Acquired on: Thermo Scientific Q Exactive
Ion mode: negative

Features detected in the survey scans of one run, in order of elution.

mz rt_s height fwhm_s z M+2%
154.051 333 3.7e4 9 - -
153.056 333 3.2e4 15 - -
338.969 334 3.3e5 10 - -
314.980 334 2.8e5 13 - -
156.968 334 2.6e5 3 - -
418.974 334 1.5e5 3 - -
240.992 334 1.4e5 11 - -
294.903 334 1.1e5 14 - -
212.957 334 6.5e4 6 - -
235.974 334 6.1e4 29 - -
137.996 334 5.9e4 3 - -
516.951 334 5.8e4 2 - -
608.911 334 5.2e4 6 - -
159.053 334 3.1e5 6 - -
452.901 334 3.0e5 6 1 -
97.977 334 1.5e5 2 - -
140.962 334 1.5e5 3 - -
435.951 334 1.4e5 8 - -
396.979 334 1.3e5 3 - -
409.915 334 6.8e4 4 - -
157.022 334 6.5e4 7 - -
882.764 334 6.4e4 4 - -
157.024 334 6.3e4 3 - -
453.896 334 5.6e4 4 - -
884.762 334 4.7e4 5 - -
134.944 335 2.1e5 7 - -
454.918 335 2.1e5 5 - -
352.732 335 1.6e5 6 - -
312.932 335 1.5e5 7 - -
490.914 335 8.2e4 7 - -
728.879 335 7.8e4 5 - -
670.836 335 6.3e4 9 - -
340.927 335 5.9e4 3 - -
172.985 335 5.6e4 7 - -
866.789 335 5.3e4 3 - -
686.811 335 2.1e5 6 1 -
842.829 335 1.3e5 4 - -
588.833 335 1.3e5 7 - -
240.952 335 1.0e5 5 - -
436.906 335 7.4e4 3 - -
650.871 335 5.4e4 3 - -
451.227 335 5.1e4 5 - -
156.676 335 5.1e4 7 - -
230.923 335 5.0e4 3 - -
356.941 336 3.4e5 5 1 -
550.878 336 2.8e5 6 1 35
744.852 336 2.7e5 5 - -
299.002 336 2.1e5 10 1 25
630.902 336 2.0e5 7 - -
158.970 336 1.9e5 13 - -
648.855 336 1.5e5 6 - -
746.851 336 1.5e5 5 - -
354.924 336 1.5e5 7 - -
338.929 336 1.3e5 6 - -
784.787 336 1.3e5 6 - -
353.155 336 1.2e5 6 - -
510.933 336 1.0e5 7 1 -
508.886 336 9.5e4 6 - -
786.785 336 7.0e4 4 - -
632.900 336 6.7e4 6 - -
328.901 336 6.7e4 4 - -
450.614 336 5.6e4 4 - -
494.956 336 5.6e4 5 - -
134.945 336 5.2e4 4 - -
171.006 336 4.9e4 5 - -
131.035 336 4.6e4 3 - -
506.888 336 2.6e5 6 - -
337.974 336 2.0e5 9 - -
412.957 336 1.9e5 9 - -
410.909 336 1.9e5 6 - -
144.973 336 1.4e5 8 - -
534.922 336 1.4e5 7 - -
392.937 336 1.4e5 10 - -
552.894 336 1.2e5 4 - -
392.880 336 1.2e5 12 - -
650.853 336 9.7e4 6 - -
256.947 336 9.3e4 3 - -
844.827 336 7.7e4 5 - -
604.865 336 6.6e4 4 - -
355.919 336 6.6e4 5 1 -
632.881 336 4.4e4 3 - -
436.946 337 2.7e5 7 - -
688.809 337 9.9e4 5 - -
219.006 337 9.7e4 10 - -
258.964 337 9.4e4 6 - -
490.857 337 8.9e4 6 - -
145.969 337 6.7e4 6 - -
139.976 337 6.6e4 6 - -
239.997 338 1.4e5 11 - -
254.837 338 1.2e5 4 - -
454.899 338 9.9e4 6 - -
533.928 338 7.2e4 5 - -
143.978 338 6.3e4 9 - -
332.953 338 4.4e4 3 - -
158.924 338 2.9e5 7 - -
255.097 338 1.2e5 7 - -
114.980 338 1.0e5 13 - -
338.975 338 5.3e4 7 - -
590.831 339 5.5e4 6 - -
354.948 339 2.2e5 2 - -
294.960 339 9.5e4 14 - -
97.977 339 8.0e4 5 - -
516.950 339 6.5e4 7 - -
159.102 340 4.1e4 7 - -
180.957 340 1.9e5 5 - -
236.971 340 9.1e4 10 - -
143.108 340 7.3e4 10 - -
137.061 340 6.4e4 5 - -
93.035 340 5.0e4 8 - -
435.260 340 4.5e4 4 - -
184.098 340 4.5e4 7 - -
349.187 340 4.1e4 2 - -
387.202 340 4.1e4 4 - -
451.254 340 3.8e4 3 - -
389.218 340 3.6e4 4 - -
394.878 340 3.2e4 4 - -
535.291 340 3.1e4 4 - -
159.965 341 3.4e5 13 - -
155.072 341 3.1e5 5 - -
113.061 341 2.7e5 5 - -
216.028 341 2.7e5 3 - -
363.202 341 2.2e5 4 1 -
459.326 341 2.2e5 7 1 -
97.066 341 1.7e5 6 - -
205.989 341 1.3e5 4 - -
259.118 341 1.2e5 5 - -
317.160 341 1.2e5 4 - -
215.051 341 1.1e5 5 - -
421.244 341 9.0e4 4 - -
361.187 341 9.0e4 4 - -
333.155 341 8.9e4 4 - -
182.955 341 8.5e4 5 - -
241.108 341 8.1e4 6 - -
118.041 341 8.0e4 10 - -
433.244 341 7.7e4 4 - -
321.155 341 7.5e4 3 - -
393.213 341 7.2e4 2 - -
352.213 341 7.1e4 4 - -
477.270 341 7.1e4 4 - -
357.192 341 6.8e4 2 - -
391.197 341 6.6e4 3 - -
315.145 341 6.6e4 4 - -
95.050 341 6.5e4 4 - -
99.009 341 6.2e4 6 - -
273.134 341 6.0e4 4 - -
449.239 341 6.0e4 4 - -
301.166 341 5.8e4 4 - -
235.974 341 5.6e4 8 - -
321.192 341 5.6e4 2 - -
347.171 341 5.5e4 4 - -
331.176 341 5.5e4 6 - -
335.171 341 5.5e4 4 - -
495.281 341 5.5e4 3 - -
377.218 341 4.9e4 5 - -
106.041 341 4.7e4 6 - -
417.213 341 4.7e4 2 - -
127.077 341 4.7e4 7 - -
463.255 341 4.5e4 2 - -
167.071 341 4.4e4 8 - -
161.082 341 4.4e4 7 - -
361.223 341 4.4e4 4 - -
235.181 341 4.2e4 5 - -
136.967 341 4.2e4 5 - -
359.171 341 4.2e4 6 - -
181.002 341 4.2e4 3 - -
153.092 341 4.2e4 5 - -
493.265 341 4.1e4 4 - -
303.181 341 4.0e4 4 - -
177.092 341 3.9e4 5 - -
287.150 341 3.9e4 4 - -
435.223 341 3.9e4 3 - -
445.244 341 3.8e4 2 - -
247.119 341 3.7e4 7 - -
139.051 341 3.6e4 6 - -
447.260 341 3.5e4 4 - -
343.176 341 3.4e4 5 - -
227.202 341 3.3e4 10 - -
235.121 341 3.3e4 4 - -
491.286 341 3.3e4 4 - -
285.182 341 3.1e4 4 - -
211.134 341 3.1e4 8 - -
105.955 342 2.2e5 5 - -
99.045 342 1.7e5 5 - -
135.045 342 1.7e5 11 - -
150.002 342 1.7e5 10 - -
379.197 342 1.5e5 4 - -
305.160 342 1.4e5 4 - -
437.239 342 1.2e5 4 - -
168.067 342 1.1e5 5 - -
519.347 342 1.0e5 6 1 -
419.228 342 1.0e5 4 - -
325.184 342 9.2e4 8 - -
375.202 342 8.7e4 5 - -
204.968 342 7.9e4 4 - -
346.260 342 7.2e4 4 - -
293.176 342 6.7e4 9 - -
177.077 342 6.7e4 7 - -
403.234 342 6.5e4 4 - -
275.150 342 6.4e4 3 - -
345.192 342 6.4e4 3 - -
